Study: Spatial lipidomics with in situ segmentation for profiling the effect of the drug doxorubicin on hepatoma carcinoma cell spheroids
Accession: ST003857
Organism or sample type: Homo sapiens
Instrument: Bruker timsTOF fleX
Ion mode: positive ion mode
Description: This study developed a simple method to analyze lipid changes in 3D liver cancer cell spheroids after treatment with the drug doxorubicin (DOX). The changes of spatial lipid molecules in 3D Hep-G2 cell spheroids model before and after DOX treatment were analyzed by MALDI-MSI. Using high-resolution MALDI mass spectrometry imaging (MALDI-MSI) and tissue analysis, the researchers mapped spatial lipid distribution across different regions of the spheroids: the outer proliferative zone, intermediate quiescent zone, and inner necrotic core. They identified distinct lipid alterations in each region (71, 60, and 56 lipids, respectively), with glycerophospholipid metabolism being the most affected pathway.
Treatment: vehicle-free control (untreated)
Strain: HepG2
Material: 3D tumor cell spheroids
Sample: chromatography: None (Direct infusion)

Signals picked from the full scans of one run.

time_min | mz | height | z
9.30 | 184.070 | 1.3e4 | -
9.30 | 361.967 | 1.3e4 | -
9.30 | 333.014 | 5.2e3 | 1
9.30 | 395.111 | 8.5e3 | 1
9.31 | 381.813 | 9.3e3 | -
9.31 | 357.973 | 8.2e3 | 1
9.31 | 457.014 | 7.6e3 | 1
9.31 | 375.983 | 4.9e3 | -
9.33 | 361.967 | 2.6e4 | 1
9.33 | 357.973 | 1.6e4 | 1
9.33 | 375.983 | 1.0e4 | 1
9.33 | 247.085 | 8.9e3 | 1
9.33 | 344.965 | 8.6e3 | 1
9.33 | 433.233 | 5.7e3 | 1
9.33 | 203.059 | 5.4e3 | 1
9.33 | 333.014 | 5.5e3 | 1
9.33 | 184.070 | 1.3e4 | -
9.34 | 361.967 | 6.0e3 | -
9.34 | 333.014 | 5.6e3 | -
9.34 | 301.067 | 5.0e3 | 1
9.34 | 283.057 | 7.9e3 | 1
9.35 | 395.111 | 8.1e3 | 1
9.35 | 786.590 | 4.7e3 | 1
9.36 | 457.013 | 5.2e3 | -
9.37 | 760.575 | 1.5e4 | 1
9.37 | 732.544 | 1.0e4 | 1
9.37 | 706.529 | 7.7e3 | 1
9.37 | 788.605 | 4.7e3 | -
9.38 | 273.036 | 1.2e4 | 1
9.38 | 782.557 | 1.1e4 | 1
9.38 | 754.526 | 5.8e3 | 1
9.38 | 273.035 | 1.2e4 | 1
9.38 | 457.014 | 5.4e3 | -
9.40 | 273.036 | 1.1e4 | 1
9.40 | 283.066 | 5.2e3 | 1
9.40 | 496.715 | 1.2e4 | -
9.40 | 382.821 | 1.1e4 | 1
9.40 | 381.813 | 6.7e3 | -
9.40 | 706.529 | 8.3e3 | 1
9.40 | 734.559 | 7.7e3 | 1
9.41 | 756.541 | 5.1e3 | 1
9.41 | 728.511 | 5.0e3 | 1
9.43 | 273.036 | 2.2e4 | 1
9.43 | 361.967 | 5.2e3 | -
9.44 | 760.575 | 1.5e4 | 1
9.44 | 732.544 | 1.1e4 | 1
9.44 | 786.590 | 7.9e3 | 1
9.44 | 758.559 | 5.6e3 | 1
9.44 | 395.111 | 7.9e3 | 1
9.45 | 395.111 | 1.0e4 | 1
9.45 | 495.708 | 1.5e4 | -
9.45 | 610.610 | 8.1e3 | 1
9.45 | 364.810 | 7.6e3 | 1
9.45 | 246.806 | 6.7e3 | -
9.45 | 494.715 | 6.1e3 | -
9.45 | 333.014 | 4.6e3 | 1
9.45 | 381.813 | 1.8e4 | -
9.45 | 457.014 | 7.6e3 | 1
9.45 | 357.973 | 6.1e3 | -
9.47 | 361.967 | 1.6e4 | 1
9.47 | 433.233 | 5.5e3 | -
9.47 | 344.964 | 7.5e3 | -
9.47 | 361.967 | 2.2e4 | 1
9.47 | 344.965 | 9.7e3 | 1
9.47 | 250.916 | 5.9e3 | -
9.48 | 357.972 | 8.0e3 | 1
9.48 | 333.014 | 5.7e3 | 1
9.49 | 333.014 | 6.4e3 | 1
9.49 | 395.111 | 9.3e3 | 1
9.49 | 283.057 | 1.1e4 | 1
9.49 | 301.066 | 4.7e3 | 1
9.50 | 361.967 | 1.1e4 | -
9.50 | 357.973 | 5.1e3 | -
9.50 | 362.973 | 4.7e3 | -
9.51 | 732.544 | 1.0e4 | 1
9.51 | 758.559 | 4.7e3 | -
9.51 | 782.557 | 9.6e3 | 1
9.51 | 754.526 | 5.9e3 | 1
9.51 | 728.511 | 5.0e3 | -
9.52 | 706.529 | 8.3e3 | -
9.52 | 760.575 | 1.6e4 | 1
9.52 | 273.035 | 1.5e4 | 1
9.52 | 734.559 | 7.5e3 | 1
9.52 | 361.967 | 7.0e3 | 1
9.52 | 786.590 | 5.2e3 | -
9.52 | 788.605 | 5.1e3 | 1
9.53 | 273.036 | 1.0e4 | 1
9.54 | 782.557 | 1.0e4 | 1
9.54 | 756.541 | 6.0e3 | 1
9.54 | 728.511 | 5.0e3 | -
9.54 | 754.526 | 4.8e3 | -
9.54 | 381.813 | 1.5e4 | -
9.54 | 495.708 | 1.2e4 | -
9.54 | 246.806 | 7.8e3 | -
9.54 | 610.610 | 4.8e3 | -
9.55 | 457.014 | 5.1e3 | -
9.55 | 273.036 | 9.1e3 | 1
9.55 | 706.529 | 7.7e3 | 1
9.55 | 732.544 | 7.9e3 | 1
9.55 | 761.579 | 6.2e3 | 1
9.55 | 734.559 | 6.8e3 | 1
9.57 | 760.575 | 1.3e4 | 1
9.57 | 732.544 | 9.9e3 | 1
9.57 | 706.529 | 9.3e3 | 1
9.57 | 273.036 | 1.7e4 | 1
9.57 | 786.590 | 5.6e3 | 1
9.57 | 361.967 | 5.4e3 | 1
9.58 | 457.014 | 5.8e3 | -
9.59 | 184.070 | 1.8e4 | -
9.60 | 261.084 | 4.7e3 | -
9.60 | 457.014 | 1.1e4 | -
9.60 | 395.111 | 1.3e4 | 1
9.62 | 344.965 | 8.2e3 | -
9.62 | 433.233 | 7.3e3 | -
9.62 | 381.813 | 2.6e4 | -
9.62 | 495.708 | 1.9e4 | -
9.62 | 250.916 | 6.9e3 | -
9.62 | 361.967 | 2.3e4 | 1
9.62 | 357.973 | 1.2e4 | 1
9.62 | 333.014 | 1.0e4 | 1
9.62 | 375.983 | 8.3e3 | 1
9.62 | 247.085 | 5.9e3 | 1
9.63 | 333.014 | 6.3e3 | 1
9.64 | 395.111 | 7.9e3 | 1
9.64 | 283.057 | 5.0e3 | 1
9.66 | 760.575 | 1.5e4 | 1
9.66 | 732.545 | 1.1e4 | 1
9.66 | 706.529 | 9.3e3 | 1
9.66 | 754.526 | 6.7e3 | 1
9.66 | 786.591 | 5.4e3 | 1
9.66 | 758.559 | 4.8e3 | 1
9.67 | 788.606 | 5.5e3 | 1
9.67 | 734.559 | 8.8e3 | 1
9.68 | 273.036 | 9.6e3 | 1
9.69 | 782.557 | 1.1e4 | -
9.69 | 756.541 | 5.5e3 | -
9.70 | 728.511 | 5.3e3 | 1
9.70 | 273.036 | 9.0e3 | 1
9.73 | 457.014 | 1.1e4 | -
9.73 | 782.558 | 4.7e3 | 1
9.74 | 184.070 | 2.2e4 | 1
9.74 | 760.575 | 7.7e3 | 1
9.74 | 732.544 | 6.8e3 | -
9.74 | 261.084 | 5.3e3 | -
9.74 | 366.104 | 1.8e4 | 1
9.74 | 283.065 | 4.8e3 | -
9.75 | 395.111 | 1.9e4 | 1
9.77 | 250.915 | 5.5e3 | -
9.77 | 344.965 | 1.2e4 | 1
9.77 | 357.973 | 7.3e3 | 1
9.77 | 333.014 | 6.8e3 | 1
9.77 | 247.085 | 5.3e3 | 1
9.77 | 433.233 | 1.1e4 | 1
9.77 | 274.270 | 5.1e3 | 1
9.80 | 366.104 | 8.4e3 | 1
9.80 | 395.111 | 7.3e3 | 1
9.80 | 786.590 | 4.6e3 | 1
9.80 | 273.035 | 1.8e4 | 1
9.81 | 732.544 | 8.5e3 | -
9.81 | 706.529 | 7.0e3 | -
9.81 | 273.035 | 6.9e3 | 1
9.81 | 395.111 | 6.5e3 | 1
9.81 | 311.240 | 6.3e3 | 1
9.82 | 457.014 | 8.5e3 | -
9.82 | 782.557 | 1.0e4 | 1
9.82 | 754.525 | 5.7e3 | 1
9.82 | 728.511 | 5.4e3 | 1
9.82 | 395.111 | 5.2e3 | -
9.85 | 760.575 | 1.4e4 | 1
9.85 | 732.544 | 9.9e3 | 1
9.85 | 706.529 | 8.8e3 | 1
9.85 | 734.559 | 7.7e3 | 1
9.85 | 754.526 | 5.9e3 | 1
9.85 | 756.541 | 5.7e3 | -
9.85 | 728.510 | 5.0e3 | 1
9.85 | 783.560 | 5.0e3 | -
9.85 | 273.035 | 9.1e3 | 1
9.85 | 395.111 | 6.2e3 | 1
9.85 | 261.084 | 4.9e3 | 1
9.87 | 760.575 | 1.5e4 | 1
9.87 | 732.544 | 1.2e4 | 1
9.87 | 786.590 | 6.7e3 | 1
9.87 | 758.560 | 6.0e3 | 1
9.87 | 754.526 | 4.6e3 | 1
9.87 | 395.111 | 7.9e3 | -
9.87 | 273.035 | 9.3e3 | 1
9.88 | 760.575 | 5.5e3 | 1
9.88 | 457.013 | 4.7e3 | -
9.89 | 184.070 | 1.8e4 | -
9.89 | 261.084 | 6.4e3 | -
9.89 | 283.065 | 5.5e3 | -
9.89 | 395.111 | 1.9e4 | 1
9.90 | 527.151 | 4.9e3 | -
9.91 | 361.967 | 1.9e4 | 1
9.91 | 357.973 | 8.5e3 | 1
9.91 | 344.965 | 8.3e3 | -
9.91 | 375.983 | 5.7e3 | 1
9.91 | 247.084 | 5.2e3 | 1
9.91 | 433.233 | 4.9e3 | 1
9.92 | 361.967 | 1.5e4 | 1
9.92 | 360.701 | 2.6e4 | -
9.92 | 495.708 | 2.5e4 | -
9.92 | 246.806 | 1.6e4 | -
9.92 | 364.810 | 1.2e4 | 1
9.92 | 610.610 | 9.7e3 | 1
9.92 | 494.716 | 8.3e3 | -
9.92 | 245.798 | 7.1e3 | -
9.92 | 250.916 | 6.1e3 | 1
9.92 | 452.726 | 5.1e3 | -
9.92 | 433.233 | 4.9e3 | -
9.92 | 380.820 | 4.7e3 | -
9.92 | 344.965 | 5.8e3 | 1
9.92 | 273.035 | 2.7e4 | 1
9.92 | 333.014 | 9.2e3 | 1
9.92 | 357.973 | 7.4e3 | 1
9.93 | 395.111 | 1.3e4 | 1
9.96 | 732.544 | 8.9e3 | 1
9.96 | 311.240 | 5.0e3 | 1
9.98 | 760.575 | 1.4e4 | -
9.98 | 734.559 | 8.2e3 | 1
9.98 | 786.590 | 5.0e3 | 1
9.98 | 273.035 | 9.4e3 | 1
9.99 | 273.035 | 1.1e4 | 1
9.99 | 756.541 | 5.2e3 | -
10.00 | 283.066 | 4.9e3 | 1
10.01 | 728.511 | 5.3e3 | 1
10.01 | 732.544 | 1.1e4 | 1
10.01 | 706.529 | 7.9e3 | 1
10.02 | 760.575 | 1.4e4 | 1
10.02 | 782.557 | 9.5e3 | 1
10.02 | 754.526 | 6.4e3 | 1
10.02 | 758.559 | 4.8e3 | 1
10.02 | 786.590 | 5.8e3 | 1
10.02 | 273.035 | 1.7e4 | 1
10.04 | 395.111 | 2.6e4 | 1
10.04 | 527.151 | 5.8e3 | -
10.04 | 239.102 | 5.8e3 | 1
10.04 | 261.084 | 5.6e3 | 1
10.06 | 433.233 | 6.7e3 | 1
10.06 | 273.035 | 2.7e4 | 1
10.06 | 361.967 | 1.5e4 | -
10.06 | 344.965 | 7.6e3 | 1
10.06 | 362.973 | 6.2e3 | 1
10.07 | 361.967 | 1.4e4 | -
10.07 | 344.964 | 5.8e3 | -
10.07 | 433.233 | 5.3e3 | -
10.07 | 357.972 | 7.0e3 | 1
10.07 | 333.014 | 7.0e3 | 1
10.07 | 283.056 | 7.6e3 | 1
10.08 | 457.013 | 4.6e3 | 1
10.08 | 395.111 | 1.6e4 | 1
10.09 | 754.525 | 5.8e3 | 1
10.10 | 732.544 | 1.0e4 | 1
10.10 | 786.590 | 4.7e3 | 1
10.12 | 273.035 | 1.1e4 | 1
10.12 | 496.715 | 1.9e4 | 1
10.12 | 382.820 | 1.6e4 | 1
10.12 | 381.813 | 9.7e3 | -
10.12 | 495.707 | 6.3e3 | -
10.12 | 760.575 | 1.4e4 | 1
10.12 | 732.544 | 1.0e4 | -
10.13 | 782.557 | 1.0e4 | 1
10.13 | 734.559 | 8.8e3 | -
10.13 | 273.035 | 6.3e3 | 1
10.13 | 756.541 | 5.8e3 | 1
10.15 | 706.529 | 9.2e3 | 1
10.15 | 734.558 | 9.1e3 | -
10.15 | 761.578 | 6.8e3 | 1
10.15 | 733.548 | 4.7e3 | -
10.15 | 728.510 | 5.6e3 | -
10.16 | 732.544 | 1.1e4 | -
10.17 | 273.035 | 1.0e4 | 1
10.17 | 395.111 | 7.6e3 | 1
10.17 | 786.590 | 5.5e3 | 1
10.18 | 457.013 | 1.2e4 | -
10.18 | 283.065 | 4.7e3 | -
10.18 | 184.070 | 1.8e4 | -
10.18 | 273.035 | 2.2e4 | 1
10.19 | 261.084 | 5.7e3 | -
10.19 | 239.102 | 5.3e3 | -
10.19 | 527.151 | 5.1e3 | 1
10.21 | 273.035 | 2.7e4 | 1
10.21 | 361.967 | 2.4e4 | 1
10.21 | 344.965 | 8.3e3 | 1
10.21 | 433.233 | 6.0e3 | 1
10.21 | 250.916 | 5.7e3 | -
10.21 | 357.973 | 7.1e3 | 1
10.22 | 273.035 | 2.7e4 | 1
10.22 | 250.916 | 5.1e3 | -
10.22 | 361.967 | 1.5e4 | 1
10.22 | 433.233 | 6.2e3 | 1
10.22 | 357.973 | 8.9e3 | 1
10.22 | 333.014 | 6.1e3 | 1
10.22 | 375.983 | 4.8e3 | 1
10.22 | 247.084 | 4.8e3 | 1
10.23 | 283.056 | 7.9e3 | 1
10.23 | 382.820 | 1.9e4 | 1
10.23 | 381.813 | 1.2e4 | -
10.23 | 395.111 | 1.1e4 | 1
10.23 | 495.708 | 9.9e3 | -
10.23 | 360.701 | 8.4e3 | -
10.23 | 246.806 | 7.1e3 | -
10.23 | 364.810 | 5.8e3 | -
10.24 | 273.035 | 1.9e4 | 1
10.24 | 457.014 | 6.0e3 | 1
10.24 | 311.240 | 4.7e3 | 1
10.26 | 457.013 | 7.3e3 | -
10.26 | 283.066 | 5.0e3 | -
10.26 | 273.035 | 6.7e3 | -
10.27 | 457.013 | 6.0e3 | -
10.28 | 760.575 | 1.5e4 | 1
10.28 | 273.035 | 9.9e3 | 1
10.28 | 734.559 | 9.5e3 | 1
10.29 | 782.557 | 1.1e4 | 1
10.29 | 706.529 | 8.8e3 | 1
10.29 | 756.541 | 6.6e3 | 1
10.29 | 728.510 | 6.5e3 | 1
10.29 | 395.111 | 5.6e3 | 1
10.29 | 382.820 | 1.4e4 | 1
10.29 | 496.715 | 1.2e4 | 1
10.29 | 381.813 | 8.5e3 | -
10.29 | 495.707 | 4.9e3 | -
10.29 | 283.066 | 5.0e3 | 1
10.30 | 273.035 | 8.9e3 | 1
10.31 | 732.544 | 1.1e4 | 1
10.31 | 754.526 | 5.4e3 | 1
10.31 | 758.559 | 4.6e3 | 1
10.33 | 184.070 | 2.6e4 | 1
10.33 | 732.544 | 1.3e4 | 1
10.33 | 786.590 | 5.8e3 | 1
10.33 | 758.559 | 5.7e3 | 1
10.33 | 706.528 | 4.7e3 | 1
10.33 | 273.035 | 2.3e4 | 1
10.33 | 382.820 | 1.4e4 | -
10.33 | 381.813 | 1.1e4 | -
10.33 | 361.967 | 7.6e3 | 1
10.34 | 239.102 | 5.9e3 | 1
10.34 | 261.084 | 5.5e3 | 1
10.34 | 395.111 | 2.5e4 | 1
10.36 | 344.965 | 1.0e4 | 1
10.36 | 357.973 | 7.0e3 | 1
10.36 | 433.233 | 5.6e3 | 1
10.36 | 361.967 | 2.1e4 | 1
10.36 | 344.964 | 8.6e3 | -
10.37 | 333.014 | 4.7e3 | 1
10.37 | 457.013 | 5.9e3 | -
10.38 | 786.590 | 5.0e3 | 1
10.38 | 758.559 | 4.9e3 | 1
10.38 | 395.111 | 1.5e4 | 1
10.38 | 283.057 | 6.3e3 | 1
10.38 | 184.070 | 2.2e4 | -
10.38 | 301.067 | 5.8e3 | 1
10.39 | 273.035 | 8.2e3 | 1
10.39 | 732.544 | 9.9e3 | 1
10.39 | 758.558 | 5.0e3 | 1
10.39 | 754.526 | 6.6e3 | 1
10.39 | 395.111 | 9.9e3 | 1
10.39 | 457.013 | 6.3e3 | -
10.41 | 382.820 | 1.0e4 | -
10.41 | 496.715 | 7.2e3 | -
10.41 | 381.812 | 5.3e3 | -
10.42 | 273.035 | 8.0e3 | -
10.42 | 760.575 | 1.5e4 | 1
10.42 | 782.557 | 1.1e4 | 1
10.42 | 366.104 | 7.1e3 | -
10.42 | 756.541 | 6.2e3 | 1
10.43 | 734.559 | 9.0e3 | 1
10.44 | 273.035 | 1.3e4 | 1
10.44 | 706.529 | 9.4e3 | 1
10.44 | 754.526 | 5.5e3 | 1
10.45 | 728.511 | 5.2e3 | -
10.47 | 760.575 | 1.5e4 | 1
10.47 | 732.544 | 1.1e4 | 1
10.47 | 786.590 | 7.9e3 | 1
10.47 | 457.013 | 4.9e3 | 1
10.47 | 273.035 | 1.5e4 | 1
10.47 | 758.559 | 5.7e3 | -
10.47 | 395.111 | 7.0e3 | -
10.48 | 732.544 | 5.8e3 | -
10.48 | 274.039 | 5.1e3 | -
10.49 | 395.111 | 2.2e4 | 1
10.49 | 239.102 | 5.1e3 | 1
10.49 | 261.084 | 5.0e3 | 1
10.50 | 495.708 | 2.1e4 | -
10.50 | 360.701 | 2.1e4 | -
10.50 | 246.806 | 1.5e4 | -
10.50 | 364.810 | 1.2e4 | 1
10.50 | 610.610 | 1.0e4 | -
10.50 | 494.715 | 8.0e3 | -
10.50 | 250.916 | 6.8e3 | 1
10.50 | 245.798 | 6.7e3 | -
10.50 | 452.726 | 5.7e3 | -
10.50 | 337.824 | 4.7e3 | 1
10.50 | 361.967 | 2.6e4 | 1
10.50 | 344.965 | 1.0e4 | 1
10.50 | 357.973 | 8.4e3 | 1
10.51 | 433.233 | 8.8e3 | 1
10.51 | 361.967 | 1.2e4 | -
10.51 | 333.014 | 8.6e3 | 1
10.51 | 357.973 | 7.9e3 | -
